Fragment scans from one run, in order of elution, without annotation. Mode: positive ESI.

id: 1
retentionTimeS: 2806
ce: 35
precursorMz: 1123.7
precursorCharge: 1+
mz: [1065.6, 1105.6, 994.6, 1037.7, 1095.7, 863.5, 1066.6, 898.5, 1061.7, 948.7]
rel: [999, 247, 73, 39, 35, 31, 23, 16, 16, 12]

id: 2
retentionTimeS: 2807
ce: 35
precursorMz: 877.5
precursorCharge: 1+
mz: [791.4, 859.4, 773.4, 693.4, 721.4, 551.3, 705.4, 739.3, 723.5, 609.4, 761.4, 595.4, 689.4, 831.4, 625.5, 749.5, 637.4, 541.4, 779.4, 748.5, 567.4, 623.4]
rel: [999, 129, 59, 40, 27, 22, 21, 21, 19, 18, 18, 17, 17, 17, 16, 15, 14, 14, 13, 13, 11, 10]

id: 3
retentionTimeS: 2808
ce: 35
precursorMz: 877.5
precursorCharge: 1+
mz: [791.4, 859.5, 773.4, 693.4, 721.4, 705.4, 749.5, 723.4, 551.4, 761.4, 739.4, 595.3, 858.9, 779.4, 625.3, 637.3, 609.3, 541.3, 748.4, 689.5, 831.5, 567.3]
rel: [999, 110, 57, 41, 27, 22, 21, 21, 21, 20, 19, 18, 17, 16, 15, 15, 15, 14, 14, 14, 13, 10]

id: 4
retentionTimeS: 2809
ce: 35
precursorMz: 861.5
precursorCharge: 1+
mz: [775.4, 843.4, 551.3, 695.4, 763.5, 550.4, 552.3, 549.4, 733.4, 723.3, 535.3, 677.4, 705.4, 609.4, 567.4, 553.4, 762.6, 745.4, 453.3, 749.4, 525.4, 751.5, 707.4, 625.4, 815.5, 735.4, 694.5, 693.5]
rel: [999, 331, 260, 122, 78, 69, 61, 49, 41, 39, 38, 35, 29, 27, 26, 24, 24, 23, 23, 22, 17, 17, 17, 15, 14, 13, 13, 12]

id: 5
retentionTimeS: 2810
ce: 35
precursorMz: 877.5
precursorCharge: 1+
mz: [791.3, 859.6, 773.4, 693.5, 721.4, 749.5, 859.0, 705.4, 551.3, 723.4, 831.4, 761.5, 739.3, 689.4, 595.3, 609.3, 625.4, 779.5, 541.3, 637.5, 679.3, 567.3]
rel: [999, 122, 55, 31, 30, 26, 26, 22, 21, 21, 19, 19, 18, 17, 17, 16, 15, 15, 13, 12, 11, 11]

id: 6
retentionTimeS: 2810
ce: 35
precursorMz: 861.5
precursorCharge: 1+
mz: [775.4, 843.4, 551.4, 695.5, 763.5, 552.4, 550.3, 733.4, 723.4, 549.3, 677.4, 535.3, 705.4, 707.5, 745.4, 609.3, 762.7, 567.3, 453.3, 553.3, 625.5, 525.4, 751.5, 749.6, 694.4, 693.5, 439.3]
rel: [999, 289, 252, 124, 73, 42, 34, 29, 29, 26, 26, 25, 24, 21, 19, 19, 18, 18, 17, 16, 16, 16, 14, 14, 11, 11, 10]

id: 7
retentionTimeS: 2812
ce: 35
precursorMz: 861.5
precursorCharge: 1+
mz: [775.4, 843.5, 551.2, 695.4, 763.4, 705.4, 677.4, 723.5, 535.4, 609.4, 552.4, 525.3, 707.4, 733.5, 553.4, 453.3, 567.4, 749.5, 745.4, 625.4, 549.3, 815.4, 773.7]
rel: [999, 274, 240, 118, 68, 28, 26, 23, 22, 21, 21, 18, 17, 17, 17, 16, 16, 16, 15, 14, 12, 12, 11]

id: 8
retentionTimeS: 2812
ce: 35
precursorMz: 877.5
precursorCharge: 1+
mz: [791.3, 859.6, 773.5, 749.5, 693.5, 761.5, 721.3, 551.3, 705.4, 831.4, 679.4, 689.5, 858.9, 779.5, 748.6, 609.4, 723.4, 637.4, 739.4, 731.4, 541.4, 625.3, 775.2, 567.4, 651.5, 595.4]
rel: [999, 132, 47, 45, 27, 25, 23, 23, 19, 18, 18, 18, 17, 17, 16, 16, 15, 14, 14, 13, 13, 12, 11, 11, 11, 10]

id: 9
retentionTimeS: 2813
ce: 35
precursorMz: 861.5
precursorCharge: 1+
mz: [775.4, 843.5, 551.3, 695.4, 763.5, 705.4, 677.4, 723.4, 749.5, 745.4, 707.5, 762.9, 535.3, 609.3, 552.3, 567.4, 525.3, 453.2, 733.4, 625.2, 553.3]
rel: [999, 258, 235, 98, 58, 30, 28, 25, 23, 22, 17, 17, 16, 16, 15, 15, 14, 14, 12, 12, 11]

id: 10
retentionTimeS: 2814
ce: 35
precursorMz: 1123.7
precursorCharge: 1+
mz: [1065.6, 1105.7, 994.6, 1037.6, 1095.6, 1066.6, 863.4, 1061.7, 898.6, 948.6, 1106.7]
rel: [999, 243, 70, 37, 34, 31, 24, 16, 16, 14, 11]

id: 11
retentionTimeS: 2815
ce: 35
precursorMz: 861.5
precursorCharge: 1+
mz: [775.4, 843.5, 551.3, 695.5, 763.4, 705.4, 723.4, 677.4, 749.4, 745.4, 609.3, 525.2, 453.2, 535.3, 567.3, 707.5, 552.3, 699.4]
rel: [999, 240, 215, 86, 72, 27, 25, 21, 16, 15, 15, 15, 15, 14, 13, 12, 10, 10]

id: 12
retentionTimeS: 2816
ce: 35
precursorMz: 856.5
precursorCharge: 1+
mz: [549.4, 543.4, 839.5, 613.5, 527.4, 625.3, 463.4, 561.1, 838.5, 837.4, 533.2, 595.6, 525.4, 565.4, 769.5, 623.5, 607.3, 513.5, 275.4, 641.5, 821.8, 695.6, 658.1, 767.4, 599.5, 349.4, 259.3, 515.3]
rel: [999, 671, 280, 222, 197, 170, 154, 152, 151, 150, 142, 135, 131, 129, 115, 112, 106, 106, 100, 78, 67, 65, 64, 63, 62, 60, 59, 57]

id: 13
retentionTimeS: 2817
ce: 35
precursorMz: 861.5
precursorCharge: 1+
mz: [775.4, 843.5, 551.3, 695.4, 763.5, 705.4, 723.4, 745.5, 842.8, 707.4, 749.5, 677.4, 525.2, 453.4, 609.4, 535.4, 699.5]
rel: [999, 226, 207, 83, 66, 27, 22, 19, 17, 17, 15, 14, 13, 12, 12, 12, 10]

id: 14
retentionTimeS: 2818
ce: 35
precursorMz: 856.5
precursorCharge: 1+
mz: [549.3, 838.5, 839.4, 543.3, 613.4, 623.4, 533.3, 525.5, 607.4, 463.4, 565.3, 803.4, 837.4, 561.4, 641.3, 527.3, 769.5, 431.3, 687.3, 511.4, 595.5, 349.3, 625.6, 547.2, 689.5, 331.3, 275.4, 621.2]
rel: [999, 318, 310, 297, 267, 192, 173, 171, 156, 155, 137, 128, 128, 124, 115, 112, 104, 101, 100, 96, 96, 96, 95, 85, 83, 82, 80, 78]

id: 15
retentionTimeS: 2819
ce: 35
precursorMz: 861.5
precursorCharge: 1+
mz: [775.4, 843.5, 551.3, 763.4, 695.5, 705.4, 745.5, 723.3, 749.4, 677.4, 733.5, 453.3, 815.4, 609.4, 525.3, 693.4, 699.4]
rel: [999, 256, 210, 78, 69, 28, 23, 21, 19, 18, 17, 14, 13, 12, 12, 12, 10]

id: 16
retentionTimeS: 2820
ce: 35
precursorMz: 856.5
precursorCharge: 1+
mz: [549.5, 543.4, 839.4, 607.4, 613.5, 625.5, 838.3, 837.4, 595.4, 533.4, 623.4, 561.4, 463.2, 548.7, 525.3, 527.4, 529.1, 565.2, 275.3, 812.6, 641.4, 445.5, 576.4, 513.4, 471.4, 269.3, 449.3, 349.2]
rel: [999, 454, 427, 358, 330, 235, 222, 217, 216, 207, 202, 174, 168, 168, 165, 159, 134, 122, 121, 113, 111, 109, 102, 100, 98, 98, 97, 95]

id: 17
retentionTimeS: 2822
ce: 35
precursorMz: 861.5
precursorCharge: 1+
mz: [775.4, 843.5, 551.3, 763.4, 695.5, 705.5, 733.4, 842.9, 723.4, 745.4, 749.4, 453.4, 609.4, 567.5, 677.4, 439.3, 535.3, 525.4]
rel: [999, 248, 208, 86, 44, 28, 26, 21, 19, 19, 15, 14, 13, 11, 11, 10, 10, 10]

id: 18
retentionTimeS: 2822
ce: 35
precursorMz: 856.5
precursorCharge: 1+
mz: [549.2, 543.3, 527.3, 839.6, 613.5, 838.5, 525.5, 565.3, 463.3, 561.1, 607.5, 547.5, 625.3, 595.4, 785.5, 429.4, 509.4, 837.7, 550.3, 677.6, 539.4, 705.3, 671.5, 803.5, 623.6, 675.4, 767.4, 445.5]
rel: [999, 590, 390, 376, 322, 304, 256, 205, 187, 159, 145, 143, 141, 136, 127, 110, 98, 97, 97, 96, 94, 91, 88, 83, 79, 74, 72, 71]

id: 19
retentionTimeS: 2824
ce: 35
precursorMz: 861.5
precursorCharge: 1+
mz: [775.4, 843.5, 551.3, 763.4, 733.5, 705.4, 745.4, 453.3, 723.5, 695.5, 749.5, 681.4, 815.5, 439.3, 625.4]
rel: [999, 288, 214, 88, 33, 31, 28, 25, 23, 22, 20, 12, 12, 11, 11]

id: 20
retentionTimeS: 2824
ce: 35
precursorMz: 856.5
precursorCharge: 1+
mz: [549.3, 838.4, 543.3, 839.4, 527.4, 613.5, 548.7, 837.4, 547.3, 515.5, 625.5, 463.3, 607.4, 525.4, 585.4, 335.4, 529.3, 533.4, 769.2, 469.4, 349.3, 757.7, 821.3, 449.4, 275.3, 561.4, 623.5, 787.5]
rel: [999, 613, 429, 357, 326, 318, 311, 270, 250, 220, 190, 176, 171, 144, 140, 128, 126, 125, 120, 119, 117, 115, 112, 109, 107, 107, 104, 96]

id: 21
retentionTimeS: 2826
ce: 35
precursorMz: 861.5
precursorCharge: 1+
mz: [775.4, 843.5, 551.3, 763.4, 733.4, 705.5, 749.4, 453.4, 745.4, 695.5, 681.5, 723.5, 625.4, 815.6]
rel: [999, 276, 200, 107, 35, 32, 24, 22, 21, 14, 13, 13, 11, 11]

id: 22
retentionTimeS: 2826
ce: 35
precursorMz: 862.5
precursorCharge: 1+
mz: [775.4, 776.5, 551.3, 843.5, 844.5, 763.5, 552.3, 764.5, 733.5, 453.3, 734.5, 705.4, 749.5, 745.4, 439.3, 723.4, 553.4, 695.5, 706.4, 750.4, 699.5, 746.4, 721.5, 681.5, 567.3, 791.4, 535.3, 663.3]
rel: [999, 638, 401, 280, 214, 141, 125, 83, 45, 38, 34, 31, 27, 21, 21, 21, 21, 21, 19, 18, 17, 17, 16, 15, 12, 12, 12, 11]

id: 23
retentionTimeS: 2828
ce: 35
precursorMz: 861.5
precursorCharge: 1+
mz: [775.4, 843.4, 551.3, 763.4, 733.5, 705.4, 745.4, 749.5, 453.2, 723.4, 681.5, 699.5, 439.3, 815.5, 663.4, 552.3, 695.5]
rel: [999, 302, 241, 106, 53, 34, 26, 25, 21, 18, 14, 13, 13, 12, 11, 10, 10]

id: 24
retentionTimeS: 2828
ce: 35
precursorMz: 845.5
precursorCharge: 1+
mz: [535.3, 551.3, 747.4, 775.4, 453.4, 465.3, 733.4, 439.3, 683.5, 552.4, 333.3, 536.3, 541.2, 707.3, 679.4, 665.5, 763.4, 623.4, 517.4, 389.3]
rel: [999, 794, 94, 68, 68, 48, 47, 35, 27, 27, 21, 20, 19, 19, 18, 14, 13, 12, 12, 11]

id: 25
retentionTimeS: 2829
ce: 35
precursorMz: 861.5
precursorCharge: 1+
mz: [775.4, 843.5, 551.3, 763.3, 733.4, 705.4, 842.4, 453.3, 749.5, 745.5, 681.4, 723.4, 552.3, 721.4, 699.6, 791.4, 439.3, 663.4, 773.5, 815.3, 567.2, 553.4, 549.4, 695.4]
rel: [999, 319, 261, 121, 67, 35, 28, 27, 24, 23, 21, 20, 19, 17, 15, 14, 13, 13, 12, 12, 12, 12, 11, 10]

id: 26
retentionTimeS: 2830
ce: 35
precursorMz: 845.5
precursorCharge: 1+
mz: [535.3, 551.3, 747.4, 453.3, 775.5, 465.3, 733.4, 439.3, 552.3, 683.4, 536.3, 707.3, 333.3, 665.4, 533.2, 469.3, 541.3, 763.6, 517.3, 827.6]
rel: [999, 795, 121, 74, 68, 53, 48, 38, 29, 29, 19, 17, 15, 13, 13, 13, 12, 11, 11, 10]

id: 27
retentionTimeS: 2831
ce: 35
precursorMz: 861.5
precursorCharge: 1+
mz: [775.4, 843.5, 551.3, 763.4, 733.5, 842.5, 705.4, 681.4, 749.4, 721.3, 552.3, 453.2, 745.5, 663.3, 553.4, 762.7, 723.4, 699.5, 549.2, 439.3, 791.4, 567.4, 815.4, 651.5, 625.4, 533.3]
rel: [999, 334, 278, 150, 109, 72, 38, 36, 35, 26, 24, 21, 20, 20, 19, 18, 17, 17, 16, 15, 15, 13, 12, 12, 11, 10]

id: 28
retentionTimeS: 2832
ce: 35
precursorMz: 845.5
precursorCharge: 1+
mz: [535.3, 551.3, 747.4, 453.2, 775.5, 465.3, 733.4, 552.3, 439.3, 536.3, 683.4, 763.5, 333.3, 707.4, 679.3, 469.2, 665.5, 533.3, 541.3]
rel: [999, 734, 121, 88, 58, 52, 45, 33, 29, 27, 22, 21, 20, 18, 17, 17, 15, 13, 12]

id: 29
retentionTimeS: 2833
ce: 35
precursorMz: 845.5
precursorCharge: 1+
mz: [535.3, 551.3, 747.4, 453.2, 775.5, 733.5, 465.3, 439.3, 683.6, 679.4, 552.3, 536.3, 763.4, 707.4, 333.3, 541.4, 533.3, 623.5, 469.3]
rel: [999, 680, 131, 68, 64, 47, 43, 33, 28, 20, 19, 19, 17, 14, 13, 13, 11, 11, 11]

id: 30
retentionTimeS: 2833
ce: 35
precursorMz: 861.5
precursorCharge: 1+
mz: [775.4, 843.5, 551.3, 733.4, 763.4, 842.5, 552.3, 681.4, 550.5, 774.5, 721.4, 553.4, 705.5, 549.3, 762.5, 749.5, 535.3, 453.3, 745.4, 663.4, 791.4, 773.4, 439.2, 699.4, 567.3, 723.4, 677.4, 625.5]
rel: [999, 442, 384, 258, 224, 182, 81, 74, 67, 61, 52, 52, 50, 45, 41, 39, 37, 36, 35, 32, 27, 24, 24, 24, 24, 22, 18, 18]

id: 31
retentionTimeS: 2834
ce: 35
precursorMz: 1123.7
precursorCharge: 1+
mz: [1065.6, 1105.7, 994.6, 1095.6, 1037.6, 1066.7, 863.5, 898.6, 1061.7, 948.6]
rel: [999, 245, 78, 39, 38, 31, 28, 18, 15, 14]

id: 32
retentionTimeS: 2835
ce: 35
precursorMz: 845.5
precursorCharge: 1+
mz: [535.3, 551.3, 747.4, 453.2, 775.4, 733.5, 465.3, 552.3, 439.2, 683.5, 763.5, 679.4, 533.3, 827.6, 541.3, 333.3, 469.3, 707.4, 536.4, 651.4, 665.4]
rel: [999, 816, 133, 102, 72, 49, 47, 44, 35, 29, 20, 20, 19, 19, 18, 17, 15, 13, 12, 11, 11]

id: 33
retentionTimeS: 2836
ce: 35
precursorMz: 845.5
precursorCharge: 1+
mz: [535.3, 551.3, 747.5, 453.3, 775.4, 733.5, 552.2, 465.3, 439.2, 533.4, 683.6, 541.3, 333.3, 665.4, 679.4, 707.4, 536.4, 469.3, 763.4, 827.5, 623.4]
rel: [999, 868, 152, 111, 94, 54, 42, 42, 31, 27, 24, 23, 19, 18, 18, 16, 14, 14, 14, 13, 12]

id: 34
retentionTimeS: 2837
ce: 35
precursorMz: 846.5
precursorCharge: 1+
mz: [535.3, 551.3, 536.4, 552.3, 747.5, 453.3, 775.4, 748.5, 733.4, 439.2, 465.3, 776.5, 683.5, 454.4, 734.5, 333.3, 541.3, 469.3, 763.5, 679.4, 466.3, 684.4, 707.3]
rel: [999, 935, 271, 263, 148, 119, 73, 72, 56, 48, 40, 40, 24, 23, 22, 20, 19, 18, 15, 15, 14, 12, 11]

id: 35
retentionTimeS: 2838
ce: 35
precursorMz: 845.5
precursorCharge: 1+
mz: [551.3, 535.3, 747.4, 453.2, 775.4, 733.4, 552.3, 465.4, 439.2, 683.6, 536.4, 541.2, 707.3, 469.3, 533.3, 679.5, 333.3, 827.6, 763.5, 665.5, 553.5, 623.4]
rel: [999, 989, 184, 125, 94, 72, 58, 56, 49, 27, 27, 26, 24, 22, 19, 19, 16, 14, 13, 11, 11, 10]

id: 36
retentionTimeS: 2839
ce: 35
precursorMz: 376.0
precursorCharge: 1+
mz: [308.0]
rel: [999]

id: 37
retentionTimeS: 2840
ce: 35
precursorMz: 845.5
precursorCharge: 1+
mz: [551.3, 535.3, 747.4, 453.2, 775.4, 552.3, 534.5, 733.4, 465.3, 533.3, 439.2, 683.6, 707.5, 827.3, 536.4, 541.2, 763.4, 333.3, 665.6, 553.4, 623.3, 469.3, 679.4, 373.3, 772.0]
rel: [999, 878, 183, 116, 96, 87, 87, 66, 47, 42, 34, 27, 22, 21, 20, 20, 17, 16, 15, 13, 13, 13, 12, 11, 10]

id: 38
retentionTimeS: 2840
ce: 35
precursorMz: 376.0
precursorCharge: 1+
mz: [308.0]
rel: [999]

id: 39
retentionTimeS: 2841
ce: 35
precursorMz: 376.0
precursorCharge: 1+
mz: [308.0]
rel: [999]

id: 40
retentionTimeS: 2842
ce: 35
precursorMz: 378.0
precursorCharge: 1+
mz: [310.0]
rel: [999]

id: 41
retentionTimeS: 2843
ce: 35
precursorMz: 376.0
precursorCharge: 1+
mz: [308.0, 319.1]
rel: [999, 11]

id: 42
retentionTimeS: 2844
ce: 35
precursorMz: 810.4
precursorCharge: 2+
mz: [736.6, 680.1, 1164.6, 666.1, 787.9, 788.7, 1165.5, 722.4, 793.6, 737.5, 1221.6, 1065.4, 723.1, 727.7, 680.9, 1222.6, 1066.5, 801.7, 994.4, 308.2, 456.2, 792.8, 728.4, 1166.7, 671.1, 555.2, 995.5, 538.4]
rel: [999, 474, 179, 135, 133, 90, 88, 81, 74, 71, 69, 69, 68, 51, 48, 42, 42, 41, 36, 27, 23, 23, 20, 19, 16, 15, 14, 14]

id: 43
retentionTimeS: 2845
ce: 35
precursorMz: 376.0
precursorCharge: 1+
mz: [308.0, 319.2, 320.3]
rel: [999, 39, 18]

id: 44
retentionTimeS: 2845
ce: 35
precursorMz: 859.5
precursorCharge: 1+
mz: [773.4, 841.4, 551.3, 549.3, 761.4, 693.5, 705.5, 533.3, 565.2, 675.4, 676.4, 550.4, 531.4, 647.4, 535.4, 567.3, 579.3, 453.3, 731.5, 633.5, 703.4, 481.3, 813.4, 607.5, 605.4, 385.3, 721.4, 743.4]
rel: [999, 429, 208, 152, 70, 66, 58, 50, 46, 46, 42, 40, 33, 27, 25, 24, 19, 19, 19, 18, 16, 16, 16, 14, 14, 14, 13, 12]

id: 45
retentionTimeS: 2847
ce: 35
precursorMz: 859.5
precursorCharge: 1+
mz: [773.4, 841.4, 551.3, 549.3, 693.4, 761.4, 705.4, 675.4, 550.3, 533.4, 565.3, 567.3, 676.4, 731.4, 579.4, 647.4, 531.3, 535.3, 743.4, 703.4, 605.4, 453.2, 633.5, 747.4, 721.2, 385.3, 592.3, 607.4]
rel: [999, 353, 157, 139, 66, 57, 53, 49, 48, 44, 40, 34, 32, 29, 24, 24, 24, 19, 19, 16, 15, 15, 14, 14, 14, 13, 13, 12]

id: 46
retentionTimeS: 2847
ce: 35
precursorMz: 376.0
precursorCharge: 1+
mz: [308.0, 319.2, 320.2]
rel: [999, 75, 36]

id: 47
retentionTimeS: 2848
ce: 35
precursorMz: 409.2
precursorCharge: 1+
mz: [353.1, 297.2]
rel: [999, 18]

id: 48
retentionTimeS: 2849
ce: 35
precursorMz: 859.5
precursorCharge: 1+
mz: [773.4, 841.5, 549.3, 551.3, 731.4, 693.4, 761.4, 533.3, 705.4, 565.4, 550.3, 675.4, 676.4, 567.4, 647.4, 771.4, 743.4, 385.3, 579.3, 531.4, 757.4, 633.3, 703.4, 535.5, 721.4, 592.3, 619.3, 453.2]
rel: [999, 284, 139, 126, 68, 65, 51, 50, 49, 48, 47, 47, 38, 34, 29, 18, 17, 17, 17, 16, 16, 16, 16, 15, 15, 14, 13, 13]

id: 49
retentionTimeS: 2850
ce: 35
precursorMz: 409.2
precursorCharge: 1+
mz: [353.1, 297.2]
rel: [999, 15]

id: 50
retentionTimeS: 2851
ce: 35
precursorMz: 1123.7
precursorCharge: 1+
mz: [1065.6, 1105.7, 994.6, 1037.7, 1095.7, 1066.6, 863.5, 1061.7, 898.6, 948.6, 1106.7]
rel: [999, 252, 77, 45, 36, 36, 24, 16, 15, 15, 10]

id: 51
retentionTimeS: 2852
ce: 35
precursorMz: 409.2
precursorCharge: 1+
mz: [353.1, 297.1]
rel: [999, 16]

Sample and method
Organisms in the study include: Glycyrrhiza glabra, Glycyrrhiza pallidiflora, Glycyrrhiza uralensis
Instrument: LTQ-FT (Thermo Fisher Scientific)
Sample: organism: Glycyrrhiza pallidiflora; isolate: KDRI2022_SE34_GP0001; tissue: leaf
Title: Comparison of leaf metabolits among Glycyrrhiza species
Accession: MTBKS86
